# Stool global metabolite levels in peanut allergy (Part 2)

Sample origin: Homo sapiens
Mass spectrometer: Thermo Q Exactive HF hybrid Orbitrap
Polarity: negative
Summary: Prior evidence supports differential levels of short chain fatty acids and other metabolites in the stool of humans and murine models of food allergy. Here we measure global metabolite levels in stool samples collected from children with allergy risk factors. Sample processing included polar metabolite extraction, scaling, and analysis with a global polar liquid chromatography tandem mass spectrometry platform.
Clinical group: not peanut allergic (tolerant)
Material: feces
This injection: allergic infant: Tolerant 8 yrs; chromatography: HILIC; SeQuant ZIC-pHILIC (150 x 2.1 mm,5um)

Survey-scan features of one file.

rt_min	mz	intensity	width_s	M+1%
3.04	311.1862	4.9e4	14	-
3.06	254.1254	3.2e5	17	-
3.06	387.2543	3.1e5	16	31
3.06	262.1451	2.9e5	11	17
3.06	451.3066	2.4e5	43	-
3.06	228.1606	2.4e5	13	-
3.06	215.1651	2.3e5	14	-
3.06	477.3223	2.3e5	32	35
3.06	232.0774	2.3e5	24	-
3.06	251.1653	2.1e5	26	35
3.06	453.3221	1.9e5	25	32
3.06	505.3535	1.7e5	29	-
3.06	169.1231	1.6e5	13	-
3.06	525.3796	1.2e5	28	-
3.06	531.2994	1.2e5	19	39
3.06	275.0779	1.1e5	16	-
3.06	281.1310	1.1e5	14	-
3.06	429.1949	1.1e5	23	-
3.06	256.1409	1.0e5	26	-
3.06	298.1451	6.8e4	13	-
3.06	316.1170	6.4e4	22	-
3.06	393.1954	5.9e4	10	-
3.06	130.0866	5.8e4	14	-
3.06	198.0806	5.6e4	6	-
3.06	387.2757	5.4e4	16	-
3.06	289.2097	5.2e4	21	-
3.09	203.1363	2.9e5	20	-
3.09	100.9848	1.0e5	23	-
3.09	194.0965	9.1e4	13	-
3.09	229.1520	9.1e4	24	-
3.09	87.0443	6.3e4	14	-
3.09	443.1741	6.2e4	13	-
3.09	445.2962	5.5e4	17	-
3.09	319.1919	4.5e4	16	-
3.12	305.1757	1.4e5	14	-
3.12	356.2553	1.2e5	18	-
3.12	246.1171	7.8e4	9	-
3.12	174.0606	6.0e4	10	-
3.12	288.2017	5.8e4	19	-
3.15	294.1480	3.0e5	19	38
3.15	297.1135	2.1e5	17	-
3.15	177.0585	1.6e5	27	-
3.15	165.0405	1.6e5	14	-
3.15	234.0916	1.0e5	15	-
3.15	278.1398	8.8e4	20	-
3.15	281.1770	8.0e4	10	-
3.15	101.0599	5.7e4	27	-
3.15	237.1317	5.3e4	17	-
3.15	284.1442	4.6e4	14	-
3.15	232.0678	4.5e4	10	-
3.18	321.2072	3.3e5	16	27
3.18	420.2297	2.9e5	14	-
3.18	227.1650	1.8e5	28	-
3.18	227.1225	1.3e5	12	-
3.18	274.6881	1.2e5	31	-
3.18	244.1556	1.2e5	17	-
3.18	282.1136	1.2e5	10	-
3.18	418.2137	1.1e5	13	-
3.18	243.0967	1.1e5	28	-
3.18	144.9750	1.1e5	30	-
3.18	178.0828	9.0e4	13	-
3.18	236.1419	8.2e4	24	-
3.18	452.3100	6.3e4	33	-
3.18	250.1575	6.2e4	22	-
3.18	214.0879	6.2e4	9	-
3.18	358.1660	6.1e4	12	-
3.18	180.0886	5.7e4	10	-
3.20	196.1285	1.3e5	23	-
3.20	355.2486	1.2e5	21	-
3.20	353.1718	1.1e5	30	-
3.20	255.1504	6.6e4	10	-
3.20	293.1402	6.4e4	28	-
3.20	284.7010	5.6e4	21	-
3.23	245.9359	2.7e5	13	-
3.23	230.0615	2.5e5	14	-
3.23	427.2158	1.6e5	15	-
3.23	551.3049	1.4e5	35	-
3.23	285.1621	9.7e4	26	-
3.23	319.1661	8.5e4	15	-
3.23	182.0089	6.9e4	9	-
3.23	319.2199	6.9e4	27	-
3.23	333.1457	5.6e4	22	-
3.23	223.1816	5.3e4	12	-
3.27	283.1916	2.9e5	32	30
3.27	259.1629	2.9e5	36	-
3.27	331.2491	2.7e5	16	-
3.27	342.2398	2.5e5	19	-
3.27	266.0861	1.6e5	9	-
3.27	262.1218	1.6e5	40	-
3.27	292.1965	1.5e5	14	-
3.27	524.3669	1.4e5	23	-
3.27	285.1820	1.2e5	13	-
3.27	219.1492	1.1e5	23	-
3.27	232.0673	1.1e5	7	-
3.27	214.1023	9.8e4	14	-
3.27	209.1363	8.6e4	18	-
3.27	540.3625	8.5e4	16	-
3.27	197.1363	7.4e4	16	-
3.27	261.1150	7.1e4	10	-
3.27	206.6120	7.1e4	9	-
